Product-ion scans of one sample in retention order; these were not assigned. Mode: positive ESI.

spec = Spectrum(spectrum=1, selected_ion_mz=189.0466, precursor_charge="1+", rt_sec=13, ms2=[(101.0194,4),(118.0460,7),(119.0300,32),(129.0142,6),(136.0566,3),(137.0406,19),(147.0249,100),(148.0259,6),(161.0518,21),(165.0355,26),(179.0623,11)])

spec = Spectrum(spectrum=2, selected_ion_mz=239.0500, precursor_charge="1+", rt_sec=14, ms2=[(70.0653,5),(83.0217,3),(118.0460,6),(119.0301,3),(136.9961,14),(143.0411,6),(155.0067,18),(161.0519,100),(162.0529,6),(165.1024,3),(177.9667,3),(179.0179,45),(179.0623,54),(180.0192,3),(180.0634,4),(197.0284,54),(198.0294,4)])

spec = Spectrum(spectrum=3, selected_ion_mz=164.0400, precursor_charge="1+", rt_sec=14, ms2=[(56.9652,2),(61.0400,3),(69.0337,2),(84.9597,34),(98.9864,5),(100.0241,3),(102.9701,10),(116.9970,10),(119.0298,4),(119.9729,2),(120.9805,5),(135.0076,17),(137.0404,3),(139.0294,7),(141.0249,100),(147.0250,12),(153.9783,2),(164.0410,37)])

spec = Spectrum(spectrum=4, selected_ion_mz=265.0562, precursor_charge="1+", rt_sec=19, ms2=[(61.0400,5),(84.0445,2),(84.9597,17),(98.9863,6),(101.9862,5),(102.9699,4),(116.9971,8),(119.9966,2),(130.0498,7),(135.0076,8),(144.9919,35),(151.0757,3),(163.0025,100),(177.0296,3),(181.0131,11),(205.0244,15)])

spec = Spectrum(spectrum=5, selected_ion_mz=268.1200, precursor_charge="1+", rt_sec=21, ms2=[(61.0400,61),(80.9482,8),(98.9755,11),(100.0678,5),(102.9699,5),(116.9858,7),(136.0622,11),(161.0121,5),(163.0985,6),(164.1071,52),(165.1142,5),(166.9955,9),(179.0221,6),(192.1007,20),(207.0181,20),(208.0968,20),(224.1286,21),(268.1182,100)])

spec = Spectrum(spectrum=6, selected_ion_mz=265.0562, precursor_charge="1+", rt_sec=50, ms2=[(61.0400,6),(84.9597,17),(91.0541,3),(98.9865,7),(101.9861,5),(102.9700,6),(116.9969,8),(119.9965,3),(120.9808,3),(130.0497,12),(135.0076,7),(144.9919,34),(151.0750,4),(163.0025,100),(177.9667,5),(181.0129,11),(205.0244,15),(223.0344,3)])

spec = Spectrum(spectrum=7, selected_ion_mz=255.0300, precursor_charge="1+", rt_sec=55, ms2=[(56.9652,2),(61.0401,2),(74.9311,5),(81.0336,5),(83.0216,11),(98.9865,33),(111.0436,3),(116.9969,29),(127.0390,6),(134.9630,13),(135.0076,28),(152.9737,69),(159.0189,51),(170.9843,43),(177.0294,100),(194.9955,37),(195.0402,10),(213.0059,19)])

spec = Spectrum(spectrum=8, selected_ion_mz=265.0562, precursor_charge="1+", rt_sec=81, ms2=[(61.0400,6),(84.0444,4),(84.9597,19),(98.9864,6),(101.9863,4),(102.9702,5),(116.9971,7),(119.9967,2),(130.0497,11),(135.0073,6),(136.0759,3),(144.9919,35),(151.0754,4),(163.0025,100),(177.0295,3),(181.0131,12),(205.0245,14)])

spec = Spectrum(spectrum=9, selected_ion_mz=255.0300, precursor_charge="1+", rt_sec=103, ms2=[(61.0401,3),(74.9311,5),(81.0336,3),(83.0217,13),(98.9866,29),(111.0438,3),(116.9971,31),(127.0389,4),(134.9631,13),(135.0076,32),(152.9738,71),(153.0184,3),(159.0189,47),(170.9844,43),(177.0295,100),(194.9956,44),(195.0401,9),(213.0060,21)])

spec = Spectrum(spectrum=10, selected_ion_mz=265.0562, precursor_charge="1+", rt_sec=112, ms2=[(61.0401,6),(83.0218,3),(84.0444,3),(84.9597,16),(98.9866,7),(101.9862,4),(102.9704,4),(116.9971,7),(130.0499,14),(135.0075,7),(144.9920,35),(151.0756,4),(163.0026,100),(177.9676,4),(181.0129,15),(205.0245,12)])

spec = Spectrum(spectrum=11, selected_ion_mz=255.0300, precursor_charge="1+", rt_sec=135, ms2=[(74.9311,5),(81.0336,5),(83.0217,13),(98.9865,31),(114.0662,2),(116.9971,39),(127.0387,5),(134.9630,15),(135.0076,40),(152.9738,75),(153.0184,4),(159.0190,48),(170.9842,46),(177.0294,100),(194.9956,47),(195.0392,11),(213.0058,20)])

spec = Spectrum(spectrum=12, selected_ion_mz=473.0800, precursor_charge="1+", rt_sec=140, ms2=[(51.0298,4),(161.8510,5),(299.7793,5),(317.0364,5),(335.0482,24),(353.0147,22),(353.0597,66),(371.0245,100),(371.0699,93),(389.0360,71),(390.0408,6),(395.0028,6)])

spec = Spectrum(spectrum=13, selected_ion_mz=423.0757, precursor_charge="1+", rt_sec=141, ms2=[(208.0383,12),(226.0493,9),(241.9487,6),(335.0463,13),(348.7233,6),(353.0590,64),(363.0429,95),(364.0445,7),(371.0702,100),(381.0546,32)])

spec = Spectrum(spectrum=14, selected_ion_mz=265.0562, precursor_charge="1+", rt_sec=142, ms2=[(61.0401,6),(84.0444,4),(84.9596,16),(98.9864,4),(101.9863,5),(102.9703,3),(116.9971,8),(130.0498,15),(135.0075,7),(136.0756,3),(144.9919,36),(151.0751,4),(163.0025,100),(177.9668,4),(181.0127,11),(205.0238,13)])

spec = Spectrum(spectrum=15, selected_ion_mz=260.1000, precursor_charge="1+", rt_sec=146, ms2=[(58.0046,6),(61.0400,40),(64.8901,5),(96.0684,9),(120.0806,14),(153.8720,8),(181.0220,9),(181.8566,7),(183.0462,10),(188.1182,14),(199.0974,9),(200.9921,9),(216.1127,29),(228.1019,100),(246.1113,9),(260.1031,52)])

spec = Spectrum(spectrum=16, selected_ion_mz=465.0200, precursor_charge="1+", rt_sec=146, ms2=[(52.9845,3),(79.0106,3),(150.0657,3),(240.0317,3),(308.3246,4),(326.9895,13),(344.9994,100),(346.0061,5),(363.0104,24),(369.0118,14),(387.0220,51)])

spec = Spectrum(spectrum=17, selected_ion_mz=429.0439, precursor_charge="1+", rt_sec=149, ms2=[(58.9954,5),(63.9267,3),(98.1216,4),(191.0282,5),(344.9993,100),(363.0110,19),(387.0211,18)])

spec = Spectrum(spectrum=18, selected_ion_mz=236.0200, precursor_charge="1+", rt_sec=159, ms2=[(56.9652,3),(74.9310,4),(83.0218,13),(98.9865,35),(111.0438,12),(116.9971,40),(134.9629,11),(135.0076,39),(152.9736,75),(153.0181,3),(159.0187,45),(170.9842,57),(176.0704,4),(177.0294,100),(194.9954,17),(195.0401,9),(213.0056,11),(218.0812,4)])

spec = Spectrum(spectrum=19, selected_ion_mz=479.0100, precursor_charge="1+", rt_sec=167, ms2=[(56.9565,3),(105.0931,3),(340.9785,19),(358.9890,100),(359.9914,7),(376.9976,20),(382.9982,7),(401.0114,39),(412.2679,3),(472.2814,3)])

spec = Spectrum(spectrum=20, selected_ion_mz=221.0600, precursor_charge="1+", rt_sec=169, ms2=[(61.0400,4),(89.9636,9),(105.0334,14),(108.0681,4),(116.9744,5),(131.9854,6),(132.9695,15),(149.9959,14),(150.9805,7),(160.9647,7),(174.9911,4),(175.9753,4),(178.9751,7),(185.0820,13),(186.0898,40),(193.0016,7),(194.0925,10),(221.0589,100)])

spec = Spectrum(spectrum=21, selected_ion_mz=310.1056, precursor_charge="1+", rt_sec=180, ms2=[(56.8889,3),(80.9479,21),(82.9452,4),(186.0984,3),(238.0860,36),(258.8245,4),(275.2993,4),(282.0754,42),(283.0786,6),(310.1061,100)])

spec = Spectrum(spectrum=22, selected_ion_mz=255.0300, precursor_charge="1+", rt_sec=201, ms2=[(80.9480,2),(81.0336,5),(83.0216,14),(98.9865,22),(116.9970,27),(127.0390,5),(134.9632,10),(135.0076,24),(152.9738,61),(159.0189,43),(170.9843,43),(177.0294,100),(188.0700,4),(194.9955,31),(195.0399,9),(213.0062,14)])

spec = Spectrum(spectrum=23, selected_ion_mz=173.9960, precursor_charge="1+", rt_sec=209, ms2=[(56.9652,3),(74.9312,8),(89.9637,4),(98.9866,8),(116.9971,14),(125.0027,3),(130.0651,100),(130.0858,3),(130.1225,4),(131.0686,3),(135.0076,25),(135.0548,3),(152.9737,7),(153.0182,4),(170.9846,4)])

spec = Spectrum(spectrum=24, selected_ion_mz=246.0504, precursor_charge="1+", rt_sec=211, ms2=[(84.0444,3),(84.9597,25),(91.0542,6),(98.9865,10),(101.9859,4),(102.9701,6),(116.9971,10),(119.9966,4),(120.9807,3),(129.0661,4),(135.0075,9),(144.9920,33),(163.0026,100),(177.0297,2),(181.0130,15),(186.0187,3),(205.0247,6)])

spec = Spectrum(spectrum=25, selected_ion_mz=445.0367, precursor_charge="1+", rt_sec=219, ms2=[(71.8775,5),(95.0915,5),(108.8744,6),(120.9424,5),(333.0620,8),(367.0385,62),(385.0049,16),(385.0489,100),(386.0493,11),(402.1065,6),(403.0150,14)])

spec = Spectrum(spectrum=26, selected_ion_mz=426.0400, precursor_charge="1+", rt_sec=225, ms2=[(51.0520,4),(68.0063,5),(70.8795,6),(80.9479,7),(108.0441,11),(156.0115,100),(156.0825,6),(329.0262,40),(347.9391,5)])

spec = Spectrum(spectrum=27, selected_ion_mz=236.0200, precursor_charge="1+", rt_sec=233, ms2=[(56.9653,3),(74.9310,10),(83.0216,21),(98.9865,46),(111.0441,3),(116.9970,52),(134.0235,6),(134.9632,10),(135.0076,57),(152.9738,98),(153.0181,7),(159.0189,50),(170.9436,7),(170.9844,70),(177.0295,100),(194.9959,21),(195.0403,13),(213.0067,11)])

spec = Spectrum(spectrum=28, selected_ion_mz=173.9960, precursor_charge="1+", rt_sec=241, ms2=[(74.9312,7),(98.9866,8),(116.9970,14),(125.0025,4),(130.0651,100),(130.1228,3),(135.0076,20),(135.0552,4),(152.9734,7),(153.0177,3),(170.9842,6)])

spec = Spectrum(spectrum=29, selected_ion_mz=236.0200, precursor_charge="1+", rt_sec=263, ms2=[(56.9652,5),(74.9312,6),(83.0217,17),(98.9865,38),(111.0439,3),(116.9971,48),(134.9631,10),(135.0076,46),(152.9738,77),(153.0184,3),(159.0190,39),(170.9437,6),(170.9843,61),(177.0295,100),(194.9956,19),(195.0399,10),(200.0465,4),(213.0063,11)])

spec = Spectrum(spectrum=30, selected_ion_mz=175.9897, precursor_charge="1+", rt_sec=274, ms2=[(74.9311,7),(98.9865,7),(116.0705,3),(116.9970,11),(130.0651,100),(130.1223,5),(131.0684,3),(135.0076,21),(135.0549,6),(152.9733,6),(153.0182,3),(158.0816,3),(170.9846,5)])

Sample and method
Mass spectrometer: Q Exactive
Preparation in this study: Urine analyzed by C18 reversed-phase UHPLC on a Q Exactive mass spectrometer in positive ionization mode.
This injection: run type: standard; method: C18 RP-UHPLC positive mode, Q Exactive; material: standard mix
Study: SEED Grants - - Urine
